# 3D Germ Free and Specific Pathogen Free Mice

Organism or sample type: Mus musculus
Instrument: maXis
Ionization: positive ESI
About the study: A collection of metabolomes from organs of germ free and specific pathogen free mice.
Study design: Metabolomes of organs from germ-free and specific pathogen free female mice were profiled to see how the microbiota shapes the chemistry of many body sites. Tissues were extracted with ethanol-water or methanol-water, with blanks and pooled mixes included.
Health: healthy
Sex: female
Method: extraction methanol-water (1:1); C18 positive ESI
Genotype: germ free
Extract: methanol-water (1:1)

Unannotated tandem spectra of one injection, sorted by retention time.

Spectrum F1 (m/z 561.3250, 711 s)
MZ	90.9757	109.0879	138.9026	158.9632	181.1006	200.9523	226.9482	264.2651	271.0947	281.3092	289.1075	302.7923	315.1857	325.0981	327.3384	356.8553	358.9613	433.0053	445.2351	449.3004	501.3659	551.9706	558.3968	558.4437	559.2427	559.3813	559.5159	561.3218
RelativeIntensity	110	116	145	141	139	114	105	121	110	145	132	132	112	166	114	105	136	148	121	105	128	152	119	107	145	555	1000	750

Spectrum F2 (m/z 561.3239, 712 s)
MZ	82.9486	112.0476	125.9858	133.0983	142.9402	158.9608	162.0129	208.9976	213.1214	220.8397	290.1700	301.8903	309.3233	310.3065	311.3193	330.0307	393.1805	397.2034	496.9959	514.5015	515.3325	541.5129	546.7341	559.1725	559.3787	559.4227	559.5105	561.3253
RelativeIntensity	274	143	260	198	146	140	146	157	143	146	149	160	152	189	189	143	140	175	149	140	242	149	160	155	930	461	700	1000

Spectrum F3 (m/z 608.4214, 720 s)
MZ	107.9700	197.0804	255.1271	301.2010	322.2419	336.1521	339.2535	345.2441	359.1950	371.1617	393.2646	420.0996	422.7276	431.7752	475.2079	491.3325	561.3905	597.8490	604.5313	605.2744	605.3842	605.8321	606.2921	606.4051	606.5173	606.6788	606.8600	608.4247
RelativeIntensity	83	86	85	56	56	63	82	68	69	53	62	79	55	65	55	62	55	63	65	63	59	75	56	53	128	56	63	1000

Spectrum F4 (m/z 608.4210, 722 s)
MZ	87.0426	134.0223	158.9713	255.2318	273.6942	277.1779	297.2500	359.1924	403.1256	413.3270	428.9957	447.3660	482.2233	487.3266	492.4920	510.0175	526.9866	534.3408	535.2971	544.1685	560.2889	563.3751	581.1931	581.3513	605.4051	606.4135	606.6445	608.4227
RelativeIntensity	48	39	35	49	48	42	41	36	43	43	43	38	41	38	41	43	42	39	39	36	36	39	40	66	58	79	40	1000

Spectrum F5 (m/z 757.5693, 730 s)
MZ	87.0468	99.0886	135.0041	181.9499	183.9099	184.0738	184.1094	185.1114	200.9611	226.9570	250.7290	271.1115	287.1947	338.2320	355.0681	405.2589	431.2498	456.8708	461.1595	515.3230	515.3714	518.3328	645.4423	738.9759	752.5362	755.4617	755.4750	757.5720
RelativeIntensity	99	99	93	82	100	830	77	73	77	117	72	72	84	94	108	81	140	95	85	76	108	81	117	76	104	75	86	1000

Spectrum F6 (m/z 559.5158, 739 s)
MZ	158.9609	162.1066	198.0802	216.9223	218.0688	223.0877	226.9402	238.9598	245.2197	253.0446	269.2555	273.1347	286.1445	286.9959	311.2928	325.8803	337.9248	361.1721	365.1497	373.8387	421.2387	458.2715	488.2341	491.0404	515.3118	557.3068	557.4778	559.5173
RelativeIntensity	114	85	100	73	107	88	92	105	93	81	86	90	112	109	116	85	105	86	90	79	98	85	73	86	124	74	97	1000

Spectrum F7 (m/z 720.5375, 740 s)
MZ	80.9476	85.1004	135.0039	150.0541	156.9297	159.1412	203.1271	215.1459	216.9217	226.9788	234.1807	279.1396	311.3156	349.2619	372.2027	383.0611	458.7075	463.3812	473.2710	496.2844	510.9453	548.4078	551.1770	577.4971	608.4124	637.4930	718.5428	720.5372
RelativeIntensity	153	177	158	145	133	140	133	153	177	145	133	163	143	163	207	130	148	143	153	224	167	135	150	133	281	150	133	1000

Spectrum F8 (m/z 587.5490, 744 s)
MZ	80.9494	124.0898	132.1027	134.8932	178.9697	205.1190	217.9250	219.9250	231.0794	257.1115	286.9016	310.3067	311.2911	333.7574	339.0073	351.3495	363.1581	386.1686	415.9732	417.0442	450.0091	530.3858	544.4360	584.5750	585.3106	585.4479	585.5255	587.5463
RelativeIntensity	98	111	116	98	129	92	89	101	85	89	98	100	112	87	107	85	101	100	85	105	154	92	96	107	85	145	172	1000

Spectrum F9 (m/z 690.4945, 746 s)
MZ	90.9787	159.9701	177.1184	184.2011	218.9240	219.2065	232.9185	270.9807	290.1365	303.1472	329.2444	335.0699	354.8760	394.2144	394.7356	417.3571	418.0559	427.2591	428.2088	517.4733	525.2849	564.9983	577.3652	578.3923	620.3803	621.4750	687.4364	690.5023
RelativeIntensity	546	546	565	555	1000	518	537	509	518	685	694	518	481	481	657	500	583	527	491	518	518	611	917	694	602	509	583	796

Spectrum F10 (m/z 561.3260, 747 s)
MZ	90.9785	107.9761	122.9809	123.9395	150.1372	158.9636	211.9511	226.9524	233.1118	274.9416	288.1592	300.9832	301.1384	301.2971	323.0305	328.1093	353.7051	415.1025	457.2664	485.2963	493.9615	496.1154	515.3130	516.3196	558.4954	559.3827	559.5181	561.3243
RelativeIntensity	93	134	104	90	102	149	93	194	88	97	83	81	105	85	127	110	105	95	93	97	104	87	132	102	105	411	1000	552

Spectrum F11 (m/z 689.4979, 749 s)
MZ	103.1321	177.1266	203.8062	204.1299	216.9214	218.9243	227.2072	271.9668	283.2618	304.9798	309.2821	329.1618	352.8086	354.9738	384.3199	439.9045	465.2508	499.6907	577.3690	578.3763	579.3826	580.3974	647.4410	685.5989	686.4401	686.4854	687.4382	689.4980
RelativeIntensity	79	74	84	96	72	74	91	75	74	71	97	82	70	76	71	82	122	70	211	87	122	109	81	80	79	87	106	1000

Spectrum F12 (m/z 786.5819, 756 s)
MZ	54.9381	95.0874	124.0835	149.0190	157.1045	158.9612	164.0127	177.0208	184.0736	218.9213	242.9345	274.9220	306.0082	318.9067	341.3030	355.1786	482.7819	515.9196	539.8549	628.5825	654.9843	662.2028	674.4592	695.7391	748.5019	769.5811	784.9544	786.5923
RelativeIntensity	120	141	95	112	99	140	331	107	279	112	112	138	128	141	112	110	97	105	118	141	97	110	99	97	95	99	109	1000

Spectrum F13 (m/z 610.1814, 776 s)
MZ	135.0013	149.0449	167.0558	221.0833	239.0952	240.0948	266.9955	281.0502	283.0546	285.0093	286.0049	287.0040	299.0588	300.0571	301.0527	344.9753	355.0678	356.0705	357.0655	357.1423	358.0662	371.1050	373.0782	400.9868	401.9820	415.0332	418.9951	489.0519
RelativeIntensity	78	106	175	438	415	174	139	106	79	576	145	95	385	79	85	150	1000	403	277	91	76	111	82	95	91	176	99	130

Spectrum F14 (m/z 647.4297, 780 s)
MZ	87.0453	117.0926	143.0168	146.0879	157.1072	158.9614	175.1324	186.1330	200.1199	203.1313	204.1354	218.9260	227.9512	243.1115	244.1726	245.9432	327.8225	329.1839	366.2267	377.1333	402.9344	481.3030	483.2107	566.7636	578.9911	645.4862	645.5640	647.4308
RelativeIntensity	180	152	155	199	191	273	174	157	160	287	168	152	202	174	157	155	149	163	149	185	177	193	185	157	171	199	238	1000

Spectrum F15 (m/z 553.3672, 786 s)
MZ	87.0465	164.0662	203.1251	228.1513	265.1577	289.0264	298.3495	299.1299	299.3431	300.3276	313.1846	327.2018	332.1393	350.2768	373.1966	424.8293	522.9311	535.3502	539.5485	540.7219	546.7524	550.5604	550.6274	550.7137	551.3533	551.4244	551.6273	551.7070
RelativeIntensity	109	88	80	64	62	96	62	64	61	69	59	65	87	65	87	109	74	72	61	62	59	81	1000	91	78	69	499	67

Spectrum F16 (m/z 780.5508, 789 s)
MZ	87.0462	95.0854	115.0769	146.9837	175.1268	184.0728	215.1697	226.9524	243.9422	252.8931	263.2455	367.7224	386.2693	423.3361	462.8133	521.3878	537.3976	575.4985	576.5070	597.4874	597.5856	598.4903	599.5017	638.5485	722.3141	722.4722	723.4838	780.5446
RelativeIntensity	158	193	167	447	188	1000	143	173	149	167	176	143	190	143	158	149	149	170	283	339	229	190	238	185	167	208	262	509

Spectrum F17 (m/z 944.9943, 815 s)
MZ	158.9858	168.9422	178.1223	188.8486	197.0016	230.8980	238.9135	261.9276	266.8762	266.9314	276.9289	277.8592	291.9538	295.9148	305.8996	311.8913	318.0296	342.9089	509.2126	753.2716	781.5421	791.3757	809.2132	842.6085	854.6069	856.9271	906.2890	944.9906
RelativeIntensity	213	178	241	192	206	203	189	224	210	220	220	185	182	203	210	227	189	175	196	178	266	217	196	273	227	189	322	1000

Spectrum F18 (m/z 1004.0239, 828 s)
MZ	292.9564	360.1636	365.9397	435.3413	628.1418	648.9623	652.9487	806.2974	841.3909	843.8952	850.5491	851.2391	860.6723	861.9733	879.0402	893.7946	904.3445	908.7017	921.7394	922.0352	943.9857	944.1196	944.9927	945.0025	945.2739	946.0090	949.1526	949.4466
RelativeIntensity	61	88	121	88	92	195	83	160	134	77	112	79	92	83	72	81	134	90	64	72	1000	105	250	83	79	167	107	103
